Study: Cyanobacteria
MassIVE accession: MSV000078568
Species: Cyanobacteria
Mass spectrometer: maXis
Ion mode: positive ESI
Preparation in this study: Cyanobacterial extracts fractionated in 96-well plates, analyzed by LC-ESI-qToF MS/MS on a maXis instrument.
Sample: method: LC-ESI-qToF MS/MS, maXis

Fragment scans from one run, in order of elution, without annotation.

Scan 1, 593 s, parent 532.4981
{"msms": {"226.947": 1000, "530.377": 768, "529.308": 616, "430.914": 536, "529.379": 503, "530.530": 503, "265.962": 444, "399.270": 437, "522.888": 391, "529.887": 384, "330.268": 371, "90.063": 364, "358.299": 364, "529.829": 351}}

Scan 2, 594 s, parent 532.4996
{"msms": {"226.948": 1000, "521.864": 867, "188.102": 809, "521.366": 792, "158.964": 600, "249.158": 533, "529.364": 492, "530.378": 492, "133.088": 450, "441.196": 442, "395.229": 433, "166.085": 417, "262.923": 417, "530.505": 400}}

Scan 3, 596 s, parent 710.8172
{"msms": {"474.414": 1000, "460.398": 517, "708.451": 285, "708.625": 285, "430.912": 271, "467.536": 222, "367.280": 215, "708.960": 215, "387.372": 194, "475.418": 194, "708.509": 194, "687.112": 190, "442.873": 187, "461.400": 183}}

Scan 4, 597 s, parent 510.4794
{"msms": {"508.581": 1000, "507.812": 152, "492.543": 91, "232.132": 78, "254.135": 78, "125.084": 68, "282.314": 68, "208.881": 67, "508.376": 65, "276.113": 64, "275.085": 63, "295.092": 63, "493.554": 61, "244.926": 60}}

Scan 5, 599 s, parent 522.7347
{"msms": {"520.576": 1000, "413.335": 449, "352.160": 386, "456.834": 386, "321.874": 373, "464.527": 323, "265.965": 316, "420.065": 316, "485.371": 316, "216.919": 310, "266.260": 297, "352.802": 291, "389.864": 291, "272.317": 278}}

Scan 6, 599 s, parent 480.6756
{"msms": {"373.307": 1000, "208.889": 945, "410.726": 873, "273.069": 855, "441.329": 855, "464.507": 818, "209.197": 800, "344.133": 800, "256.300": 709, "411.884": 709, "398.980": 691, "371.176": 673, "478.361": 673, "436.366": 655}}

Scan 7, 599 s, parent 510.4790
{"msms": {"508.580": 1000, "508.313": 70, "371.162": 54, "492.592": 54, "499.856": 54, "507.324": 54, "475.823": 53, "469.400": 50, "211.118": 49, "492.508": 49, "243.179": 45, "432.355": 45, "485.345": 45, "506.744": 45}}

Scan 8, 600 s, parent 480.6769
{"msms": {"479.053": 1000, "431.106": 891, "284.299": 818, "344.137": 799, "478.818": 799, "154.986": 727, "253.878": 691, "460.992": 691, "442.303": 672}}

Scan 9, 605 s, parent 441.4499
{"msms": {"406.210": 1000, "306.894": 885, "226.950": 820, "262.901": 769, "406.719": 731, "277.158": 667, "371.163": 628, "301.181": 603, "331.173": 603, "363.174": 590, "256.912": 577, "421.833": 577, "286.201": 564, "133.099": 538}}

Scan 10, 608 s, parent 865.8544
{"msms": {"226.950": 1000, "303.085": 778, "416.866": 729, "286.120": 618, "565.323": 605, "380.915": 593, "275.135": 580, "352.362": 580, "516.419": 568, "578.274": 543, "732.953": 531, "349.056": 519, "388.859": 519, "447.899": 519}}

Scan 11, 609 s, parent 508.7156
{"msms": {"456.837": 1000, "371.159": 745, "226.951": 736, "492.558": 670, "440.166": 585, "323.870": 537, "352.698": 519, "451.790": 519, "306.897": 490, "284.346": 434, "286.309": 434, "268.296": 425, "406.081": 425, "437.180": 425}}

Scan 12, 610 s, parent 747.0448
{"msms": {"709.378": 1000, "710.382": 225, "226.950": 119, "711.378": 100, "693.341": 95, "123.120": 87, "661.528": 78, "237.188": 70, "334.858": 65, "507.564": 65, "200.949": 63, "494.557": 63, "546.102": 63, "442.869": 62}}

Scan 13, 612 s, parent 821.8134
{"msms": {"226.951": 1000, "158.963": 545, "85.066": 509, "288.913": 455, "428.890": 445, "795.199": 445, "522.582": 391, "458.867": 382, "806.722": 373, "666.290": 364, "684.726": 364, "494.563": 345, "662.930": 345, "189.047": 336}}

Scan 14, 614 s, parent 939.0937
{"msms": {"466.533": 1000, "467.537": 583, "226.948": 274, "391.787": 86, "608.909": 86, "621.443": 86, "430.924": 84, "660.811": 81, "888.989": 80, "367.173": 78, "417.251": 78, "90.977": 77, "462.104": 77, "226.988": 75}}

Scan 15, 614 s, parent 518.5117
{"msms": {"473.312": 1000, "361.189": 575, "474.321": 482, "362.196": 425, "158.959": 409, "305.126": 394, "418.264": 368, "270.318": 357, "516.500": 337, "474.016": 321, "226.953": 316, "344.126": 301, "126.054": 285, "301.714": 285}}

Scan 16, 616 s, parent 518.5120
{"msms": {"451.374": 1000, "452.376": 454, "515.350": 362, "515.854": 354, "362.198": 326, "312.890": 319, "285.925": 312, "500.461": 312, "448.114": 305, "97.101": 291, "231.132": 291, "483.318": 284, "441.317": 277, "502.355": 277}}

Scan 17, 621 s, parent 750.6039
{"msms": {"709.383": 1000, "711.383": 891, "710.384": 736, "712.388": 324, "226.951": 196, "747.866": 162, "746.836": 126, "227.957": 124, "708.384": 124, "660.112": 122, "748.844": 115, "339.279": 100, "706.849": 100, "748.608": 100}}

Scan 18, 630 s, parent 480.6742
{"msms": {"478.533": 1000, "256.262": 769, "130.125": 509, "254.290": 472, "310.932": 454, "193.082": 435, "228.242": 435, "464.511": 407, "286.298": 389, "344.872": 361, "410.665": 352, "453.318": 352, "312.312": 343, "477.748": 343}}

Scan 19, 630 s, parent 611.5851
{"msms": {"226.948": 1000, "158.963": 954, "320.862": 782, "200.946": 735, "609.367": 689, "580.855": 678, "576.399": 667, "609.969": 575, "442.889": 563, "578.872": 563, "598.710": 552, "152.952": 529, "543.409": 529, "334.953": 517}}

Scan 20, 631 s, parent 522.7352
{"msms": {"520.578": 1000, "184.891": 411, "270.312": 380, "481.282": 354, "99.115": 271, "174.153": 255, "488.331": 245, "226.950": 239, "320.868": 239, "286.113": 224, "405.837": 224, "520.527": 224, "144.980": 219, "240.907": 219}}

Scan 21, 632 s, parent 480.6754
{"msms": {"256.266": 1000, "228.264": 824, "284.289": 671, "352.343": 635, "441.304": 635, "206.878": 553, "258.282": 530, "256.306": 518, "343.897": 518, "228.234": 506, "439.242": 506, "200.202": 494, "257.261": 494, "413.266": 483}}

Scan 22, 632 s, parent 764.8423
{"msms": {"226.950": 1000, "500.397": 750, "634.872": 738, "501.402": 541, "480.514": 523, "761.608": 494, "430.910": 378, "566.876": 366, "483.391": 326, "414.898": 320, "158.962": 308, "362.927": 297, "760.617": 297, "271.903": 279}}

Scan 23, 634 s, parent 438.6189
{"msms": {"272.156": 1000, "201.020": 823, "371.161": 774, "389.699": 693, "333.081": 661, "158.960": 613, "226.956": 581, "299.969": 581, "385.996": 565, "436.359": 435, "436.495": 419}}

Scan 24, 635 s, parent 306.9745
{"msms": {"305.158": 1000, "262.897": 83, "265.164": 81, "95.975": 76, "258.915": 74, "240.901": 72, "272.872": 72, "290.180": 72, "158.961": 69, "267.850": 66, "305.216": 66, "164.908": 62, "268.864": 62, "99.026": 59}}

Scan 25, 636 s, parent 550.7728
{"msms": {"509.315": 1000, "510.318": 549, "158.960": 299, "548.342": 166, "210.988": 147, "243.940": 130, "268.306": 125, "376.207": 125, "349.027": 122, "510.127": 122, "270.327": 119, "185.887": 116, "397.225": 116, "282.317": 114}}

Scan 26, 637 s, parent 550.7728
{"msms": {"509.314": 1000, "510.324": 595, "548.616": 303, "243.176": 298, "263.330": 287, "298.325": 267, "481.262": 251, "175.147": 241, "254.280": 241, "278.299": 241, "492.556": 236, "305.132": 231, "388.348": 231, "355.221": 226}}

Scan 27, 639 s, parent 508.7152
{"msms": {"430.916": 1000, "158.969": 896, "372.169": 870, "258.281": 831, "506.562": 792, "371.158": 701, "270.340": 688, "414.771": 649, "221.112": 636, "340.349": 610, "254.284": 584, "467.339": 584, "137.098": 545, "226.947": 532}}

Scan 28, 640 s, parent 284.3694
{"msms": {"203.993": 1000, "150.997": 981, "109.082": 962, "98.105": 904, "274.205": 904, "223.132": 885, "194.081": 827, "282.276": 789, "267.206": 731, "205.048": 711}}

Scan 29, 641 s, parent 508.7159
{"msms": {"492.546": 1000, "226.955": 558, "306.893": 467, "506.569": 461, "493.564": 406, "442.306": 340, "440.202": 321, "486.328": 321, "114.122": 315, "432.951": 309, "284.319": 297, "402.162": 291, "487.281": 291, "242.273": 279}}

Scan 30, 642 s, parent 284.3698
{"msms": {"225.830": 1000, "136.842": 815, "267.307": 815, "183.206": 723, "192.880": 693, "241.953": 646, "254.148": 631, "266.293": 631, "56.972": 615, "212.898": 600, "142.120": 585, "244.000": 585, "126.855": 569, "218.914": 569}}

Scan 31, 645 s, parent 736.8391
{"msms": {"226.952": 1000, "430.913": 519, "474.414": 511, "733.610": 326, "498.898": 239, "734.603": 239, "486.414": 234, "236.149": 220, "476.404": 193, "500.395": 190, "734.552": 190, "473.411": 188, "646.542": 183, "494.557": 174}}

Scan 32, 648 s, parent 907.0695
{"msms": {"226.950": 1000, "702.864": 215, "158.963": 163, "770.851": 158, "362.921": 156, "430.909": 149, "838.839": 149, "634.874": 133, "498.908": 128, "467.118": 106, "839.854": 97, "639.454": 96, "176.921": 87, "423.153": 79}}

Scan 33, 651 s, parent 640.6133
{"msms": {"226.951": 1000, "638.989": 673, "507.143": 655, "638.662": 655, "568.892": 473, "569.317": 464, "624.380": 427, "283.260": 418, "472.897": 418, "397.880": 409, "437.168": 409, "520.589": 409, "496.708": 373, "521.588": 373}}

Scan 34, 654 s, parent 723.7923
{"msms": {"685.431": 1000, "686.448": 290, "236.142": 162, "720.622": 159, "488.391": 145, "694.960": 145, "158.964": 143, "721.471": 141, "474.376": 124, "285.092": 118, "647.579": 112, "226.954": 110, "456.380": 108, "634.545": 104}}

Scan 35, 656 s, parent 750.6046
{"msms": {"709.377": 1000, "711.379": 338, "746.846": 282, "507.134": 220, "712.381": 191, "226.953": 183, "710.392": 174, "747.854": 154, "685.432": 143, "748.856": 143, "748.591": 133, "693.349": 131, "413.315": 127, "662.555": 120}}

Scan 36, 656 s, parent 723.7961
{"msms": {"685.436": 1000, "686.444": 369, "441.345": 350, "236.139": 159, "226.950": 146, "105.120": 144, "430.909": 138, "488.393": 132, "719.842": 113, "721.472": 113, "524.846": 111, "633.540": 111, "228.966": 107, "252.874": 107}}

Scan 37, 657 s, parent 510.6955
{"msms": {"508.579": 1000, "226.950": 90, "441.302": 87, "306.894": 47, "270.312": 43, "492.551": 43, "282.314": 37, "256.258": 36, "442.298": 35, "285.299": 34, "389.847": 34, "254.285": 31, "493.559": 30, "453.785": 29}}

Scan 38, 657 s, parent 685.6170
{"msms": {"682.637": 1000, "683.633": 543, "683.433": 300, "430.904": 215, "312.109": 184, "652.907": 184, "653.415": 174, "309.198": 167, "345.966": 167, "377.254": 157, "476.422": 154, "243.940": 150, "480.744": 150, "669.133": 150}}

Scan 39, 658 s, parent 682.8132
{"msms": {"226.951": 1000, "496.263": 913, "457.798": 898, "474.419": 884, "263.129": 869, "663.453": 783, "680.414": 783, "551.425": 768, "633.610": 768, "156.011": 725, "641.936": 725, "138.104": 681, "144.100": 681, "615.496": 681}}

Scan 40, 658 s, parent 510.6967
{"msms": {"508.578": 1000, "282.312": 117, "284.296": 106, "254.293": 91, "493.566": 91, "324.358": 90, "226.956": 89, "492.556": 80, "442.289": 68, "256.263": 65, "443.296": 63, "252.884": 62, "270.281": 59, "330.822": 57}}

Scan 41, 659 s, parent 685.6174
{"msms": {"683.634": 1000, "683.432": 613, "226.950": 602, "682.637": 532, "474.410": 495, "430.919": 325, "320.884": 266, "683.559": 255, "173.154": 233, "566.892": 218, "685.609": 218, "684.001": 210, "130.089": 203, "485.095": 196}}

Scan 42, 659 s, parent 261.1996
{"msms": {"259.112": 1000, "238.873": 911, "259.088": 875, "259.290": 768, "243.940": 750, "180.991": 696, "117.958": 643}}

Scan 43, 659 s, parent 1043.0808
{"msms": {"226.951": 1000, "362.925": 443, "430.911": 328, "158.964": 272, "906.825": 212, "294.936": 193, "974.821": 152, "819.811": 143, "634.874": 137, "180.876": 116, "494.573": 104, "227.961": 102, "363.932": 100, "616.751": 100}}

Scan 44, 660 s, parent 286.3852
{"msms": {"284.295": 1000, "186.031": 409, "259.150": 309, "284.048": 309, "108.099": 289, "192.878": 282, "243.876": 282, "135.116": 275, "203.093": 275, "207.125": 275, "216.911": 275, "202.971": 269, "244.921": 262, "261.152": 262}}

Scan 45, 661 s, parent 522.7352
{"msms": {"520.576": 1000, "320.865": 415, "480.518": 329, "270.316": 285, "455.313": 228, "252.874": 225, "388.852": 209, "520.320": 190, "301.732": 180, "173.159": 177, "196.121": 174, "268.298": 171, "310.319": 161, "184.888": 152}}

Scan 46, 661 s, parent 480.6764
{"msms": {"441.297": 1000, "282.321": 420, "464.533": 382, "254.287": 288, "395.415": 288, "447.887": 250, "442.298": 241, "312.338": 231, "256.298": 226, "344.872": 222, "157.174": 208, "257.298": 208, "256.261": 198, "242.281": 184}}

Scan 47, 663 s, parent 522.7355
{"msms": {"520.578": 1000, "320.864": 412, "226.950": 320, "321.857": 260, "388.853": 200, "456.851": 170, "252.874": 161, "519.565": 159, "519.421": 147, "519.245": 138, "316.235": 133, "184.888": 122, "452.275": 122, "144.983": 120}}

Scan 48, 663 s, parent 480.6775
{"msms": {"254.276": 1000, "242.288": 846, "258.275": 737, "478.731": 637, "254.303": 605, "368.803": 560, "441.362": 560, "243.943": 549, "186.892": 538, "295.327": 505, "255.281": 495, "420.057": 495, "233.112": 484, "441.294": 484}}

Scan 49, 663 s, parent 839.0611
{"msms": {"226.951": 1000, "566.889": 366, "362.928": 315, "158.964": 156, "430.913": 153, "702.871": 153, "174.079": 150, "634.872": 146, "770.844": 135, "294.939": 125, "567.882": 103, "498.901": 100, "703.865": 92, "447.920": 84}}

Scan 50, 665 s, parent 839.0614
{"msms": {"226.951": 1000, "566.885": 398, "430.914": 297, "702.862": 257, "634.871": 227, "498.905": 196, "158.963": 171, "362.926": 162, "227.949": 161, "770.859": 116, "583.257": 103, "430.991": 101, "836.756": 99, "228.968": 93}}

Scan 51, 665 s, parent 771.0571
{"msms": {"226.950": 1000, "430.914": 505, "158.962": 334, "634.880": 258, "566.889": 242, "362.923": 240, "498.902": 236, "499.901": 121, "703.462": 121, "768.642": 100, "702.869": 94, "767.505": 92, "567.885": 91, "228.957": 86}}

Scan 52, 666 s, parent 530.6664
{"msms": {"226.952": 1000, "445.339": 145, "430.906": 131, "158.960": 129, "362.929": 129, "303.196": 126, "528.503": 123, "452.484": 121, "174.963": 118, "415.774": 113, "377.165": 110, "316.798": 107, "503.234": 107, "527.831": 107}}

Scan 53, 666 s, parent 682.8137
{"msms": {"158.963": 1000, "226.954": 883, "433.742": 399, "680.547": 373, "324.207": 320, "345.131": 320, "378.999": 314, "386.355": 314, "616.998": 314, "664.456": 314, "145.102": 307, "613.449": 307, "665.500": 307, "474.401": 294}}

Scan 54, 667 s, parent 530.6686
{"msms": {"226.953": 1000, "528.552": 237, "158.962": 127, "362.929": 109, "447.764": 92, "437.438": 90, "452.484": 90, "143.072": 88, "135.055": 87, "289.181": 85, "280.264": 83, "456.334": 83, "460.339": 83, "148.921": 81}}

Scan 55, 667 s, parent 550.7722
{"msms": {"508.545": 1000, "493.555": 470, "492.546": 369, "548.352": 333, "417.784": 274, "452.480": 274, "227.255": 235, "243.939": 235, "509.553": 232, "481.259": 221, "263.123": 211, "226.949": 204, "242.788": 193, "524.992": 193}}

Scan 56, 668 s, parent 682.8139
{"msms": {"158.964": 1000, "474.414": 908, "226.949": 755, "551.327": 704, "494.563": 612, "265.964": 592, "344.155": 582, "144.107": 561, "614.854": 561, "362.927": 541, "297.286": 531, "642.723": 520, "646.320": 500, "495.302": 490}}

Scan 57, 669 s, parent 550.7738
{"msms": {"508.546": 1000, "492.549": 707, "509.546": 524, "547.374": 387, "548.575": 387, "226.951": 361, "273.194": 351, "268.958": 283, "279.226": 283, "366.149": 283, "135.000": 272, "403.715": 272, "128.952": 267, "298.346": 262}}

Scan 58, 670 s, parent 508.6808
{"msms": {"256.262": 1000, "506.564": 568, "226.953": 555, "254.281": 541, "371.161": 432, "492.547": 314, "283.173": 277, "284.292": 273, "282.313": 264, "493.544": 259, "506.301": 250, "373.004": 246, "472.769": 246, "454.514": 241}}

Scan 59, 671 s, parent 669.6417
{"msms": {"226.952": 1000, "362.927": 310, "158.961": 254, "430.910": 245, "283.259": 239, "235.127": 202, "447.908": 190, "499.929": 184, "666.636": 184, "498.910": 169, "222.117": 159, "284.259": 150, "227.958": 147, "326.817": 147}}

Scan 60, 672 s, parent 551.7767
{"msms": {"508.541": 1000, "492.555": 283, "298.349": 234, "510.542": 230, "174.991": 199, "437.238": 195, "177.835": 191, "226.953": 188, "483.217": 184, "111.115": 180, "200.960": 180, "297.173": 180, "482.264": 176, "510.994": 176}}

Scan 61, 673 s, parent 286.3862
{"msms": {"284.294": 1000, "284.329": 576, "241.140": 375, "268.261": 364, "84.967": 288, "284.185": 277, "185.079": 266, "284.154": 261, "160.850": 255, "243.884": 217, "162.142": 206, "229.875": 206, "245.992": 206, "216.919": 201}}

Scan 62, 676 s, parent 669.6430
{"msms": {"362.926": 1000, "226.951": 679, "430.914": 492, "666.995": 389, "158.963": 333, "667.481": 283, "498.898": 230, "311.291": 221, "227.953": 199, "666.724": 199, "173.154": 185, "667.983": 168, "600.547": 144, "331.198": 142}}

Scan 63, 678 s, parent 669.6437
{"msms": {"430.913": 1000, "226.951": 748, "362.926": 673, "666.987": 264, "235.128": 255, "227.956": 239, "498.908": 230, "667.729": 217, "667.391": 214, "667.982": 204, "634.873": 201, "566.887": 195, "100.112": 192, "283.264": 189}}

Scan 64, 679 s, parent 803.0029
{"msms": {"226.949": 1000, "362.928": 404, "498.894": 340, "430.911": 241, "713.563": 223, "714.577": 192, "158.964": 161, "799.597": 152, "626.782": 132, "800.635": 128, "776.813": 126, "175.036": 113, "158.136": 108, "90.973": 106}}

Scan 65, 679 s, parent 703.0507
{"msms": {"430.914": 1000, "226.950": 625, "362.927": 464, "498.899": 404, "158.967": 259, "566.890": 256, "669.457": 206, "669.963": 195, "618.552": 177, "700.630": 172, "617.544": 168, "294.939": 160, "699.629": 160, "670.473": 114}}

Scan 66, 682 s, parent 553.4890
{"msms": {"497.280": 1000, "550.628": 547, "498.285": 440, "508.544": 419, "551.632": 254, "509.555": 226, "499.289": 125, "551.351": 120, "500.295": 109, "298.339": 96, "441.220": 89, "216.916": 88, "510.544": 82, "551.415": 77}}

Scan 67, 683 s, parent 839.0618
{"msms": {"226.950": 1000, "430.908": 289, "566.888": 272, "702.862": 256, "583.248": 204, "362.926": 188, "634.878": 181, "158.963": 140, "353.266": 122, "770.846": 122, "291.894": 115, "217.104": 111, "513.386": 103, "686.483": 101}}

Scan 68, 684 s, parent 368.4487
{"msms": {"326.340": 1000, "282.314": 798, "283.321": 462, "327.346": 185, "298.304": 175, "312.324": 121, "184.891": 118, "259.120": 114, "366.328": 111, "91.871": 107, "301.181": 104, "236.068": 102, "365.335": 102, "308.325": 95}}

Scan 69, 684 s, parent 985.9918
{"msms": {"732.511": 1000, "226.951": 698, "731.501": 623, "362.929": 594, "158.971": 566, "438.500": 538, "365.175": 500, "183.063": 453, "321.166": 453, "937.785": 453, "262.179": 434, "243.944": 425, "270.986": 425, "480.545": 425}}

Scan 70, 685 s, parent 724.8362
{"msms": {"685.434": 1000, "686.438": 310, "687.443": 142, "460.394": 133, "441.340": 96, "226.949": 93, "158.959": 85, "488.393": 84, "721.484": 75, "474.417": 71, "721.602": 71, "722.480": 71, "524.861": 68, "146.116": 60}}

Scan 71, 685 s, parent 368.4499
{"msms": {"282.315": 1000, "326.341": 433, "308.326": 147, "283.317": 133, "327.343": 91, "324.327": 42, "309.335": 39, "252.877": 37, "312.327": 36, "366.054": 34, "224.117": 32, "327.277": 32, "299.314": 27, "293.143": 26}}

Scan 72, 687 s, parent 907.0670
{"msms": {"226.951": 1000, "702.869": 479, "634.879": 412, "838.839": 379, "362.924": 357, "770.851": 350, "498.901": 344, "566.885": 276, "903.563": 188, "242.930": 177, "839.493": 169, "430.914": 161, "294.942": 144, "904.552": 126}}

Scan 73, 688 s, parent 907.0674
{"msms": {"226.952": 1000, "770.847": 536, "634.882": 468, "362.921": 417, "566.887": 305, "498.900": 240, "430.916": 218, "702.871": 217, "494.571": 207, "838.829": 205, "158.967": 182, "839.497": 147, "294.942": 143, "703.858": 138}}

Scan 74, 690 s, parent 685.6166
{"msms": {"682.636": 1000, "683.637": 745, "226.950": 255, "683.430": 246, "460.408": 189, "621.429": 178, "144.101": 160, "440.215": 146, "243.952": 144, "683.345": 121, "683.561": 121, "103.040": 114, "261.142": 109, "158.967": 107}}

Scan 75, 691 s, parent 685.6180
{"msms": {"682.634": 1000, "683.638": 707, "683.432": 361, "226.950": 282, "362.927": 162, "683.516": 125, "430.913": 106, "683.567": 87, "634.861": 82, "461.408": 76, "665.850": 73, "474.420": 68, "174.156": 66, "645.011": 65}}

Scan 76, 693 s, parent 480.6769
{"msms": {"103.094": 1000, "464.519": 966, "478.531": 966, "419.689": 847, "477.247": 830, "344.994": 796, "175.033": 779, "284.292": 712, "434.280": 712, "355.363": 695, "478.422": 695, "243.943": 678, "254.286": 661, "413.266": 661}}

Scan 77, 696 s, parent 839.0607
{"msms": {"226.951": 1000, "566.886": 300, "702.858": 215, "362.925": 187, "634.876": 156, "430.915": 152, "583.247": 145, "498.909": 125, "158.966": 123, "770.845": 118, "294.939": 99, "585.251": 89, "440.294": 86, "690.802": 76}}

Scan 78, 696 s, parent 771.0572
{"msms": {"226.951": 1000, "430.917": 526, "362.923": 401, "498.899": 355, "158.964": 284, "769.523": 260, "566.887": 258, "432.920": 205, "767.646": 172, "700.621": 163, "242.922": 154, "634.867": 145, "617.548": 141, "767.506": 139}}

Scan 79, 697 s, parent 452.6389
{"msms": {"254.285": 1000, "305.303": 905, "200.236": 888, "260.037": 778, "242.275": 698, "256.310": 698, "315.097": 667, "267.138": 651, "301.169": 635, "345.408": 619, "261.028": 603, "450.376": 603, "382.299": 587, "448.548": 587}}

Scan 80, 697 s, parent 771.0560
{"msms": {"226.952": 1000, "362.928": 386, "498.903": 362, "566.885": 349, "430.913": 305, "158.964": 268, "767.636": 203, "634.868": 169, "687.554": 161, "767.718": 125, "636.876": 123, "227.953": 118, "767.513": 108, "567.899": 106}}

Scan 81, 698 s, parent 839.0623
{"msms": {"226.951": 1000, "702.863": 460, "566.888": 305, "583.258": 294, "634.869": 277, "430.912": 245, "158.965": 174, "362.923": 141, "770.851": 131, "431.922": 101, "498.903": 101, "587.469": 101, "585.252": 100, "227.955": 96}}

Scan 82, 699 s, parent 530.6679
{"msms": {"226.948": 1000, "328.975": 203, "287.151": 193, "398.352": 189, "422.507": 189, "508.662": 186, "528.513": 175, "158.965": 172, "191.038": 168, "297.245": 168, "399.190": 165, "527.405": 161, "432.785": 154, "473.382": 151}}

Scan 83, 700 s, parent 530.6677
{"msms": {"226.951": 1000, "158.962": 327, "362.928": 135, "227.956": 131, "528.555": 129, "528.539": 119, "414.775": 115, "430.913": 108, "447.814": 103, "301.217": 97, "488.343": 97, "341.366": 92, "499.357": 92, "358.758": 88}}

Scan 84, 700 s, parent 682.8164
{"msms": {"226.947": 1000, "664.467": 659, "135.002": 625, "329.245": 568, "105.073": 557, "679.434": 534, "320.869": 511, "458.381": 500, "665.453": 500, "106.947": 477, "305.159": 477, "239.094": 466, "440.213": 466, "423.218": 443}}

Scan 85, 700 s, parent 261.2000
{"msms": {"149.052": 1000, "259.118": 982, "259.017": 750, "206.987": 732, "185.952": 661}}

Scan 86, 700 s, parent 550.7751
{"msms": {"508.545": 1000, "481.257": 460, "493.554": 460, "509.540": 442, "548.364": 386, "497.280": 380, "489.469": 337, "548.445": 331, "518.342": 319, "270.320": 313, "311.293": 313, "548.576": 313, "345.008": 282, "228.135": 276}}

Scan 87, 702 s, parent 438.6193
{"msms": {"371.160": 1000, "243.946": 563, "226.952": 521, "373.168": 500, "393.186": 490, "242.284": 479, "436.834": 448, "435.243": 437, "186.218": 427, "215.249": 427, "174.111": 417, "370.705": 417, "253.891": 396, "284.285": 386}}

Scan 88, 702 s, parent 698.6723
{"msms": {"226.949": 1000, "430.911": 454, "566.887": 339, "362.921": 283, "498.901": 223, "696.631": 184, "474.409": 182, "460.400": 166, "181.159": 135, "249.242": 126, "136.035": 119, "214.162": 119, "597.114": 110, "56.049": 108}}

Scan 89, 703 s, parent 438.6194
{"msms": {"158.963": 1000, "372.166": 773, "369.184": 625, "205.031": 591, "371.156": 568, "278.817": 557, "233.115": 500, "436.976": 500, "369.064": 477, "232.908": 466, "263.159": 466, "174.127": 454, "351.093": 454, "299.280": 432}}

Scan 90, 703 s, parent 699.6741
{"msms": {"226.950": 1000, "566.888": 718, "430.912": 391, "362.926": 247, "158.962": 229, "697.592": 219, "498.897": 196, "634.878": 181, "227.952": 125, "401.310": 123, "663.408": 106, "696.596": 104, "311.299": 101, "617.549": 101}}

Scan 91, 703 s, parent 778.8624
{"msms": {"500.389": 1000, "514.407": 864, "501.393": 632, "496.393": 520, "775.891": 496, "226.950": 480, "482.384": 480, "775.620": 480, "237.159": 456, "515.422": 456, "611.013": 440, "483.375": 432, "591.101": 424, "774.855": 416}}
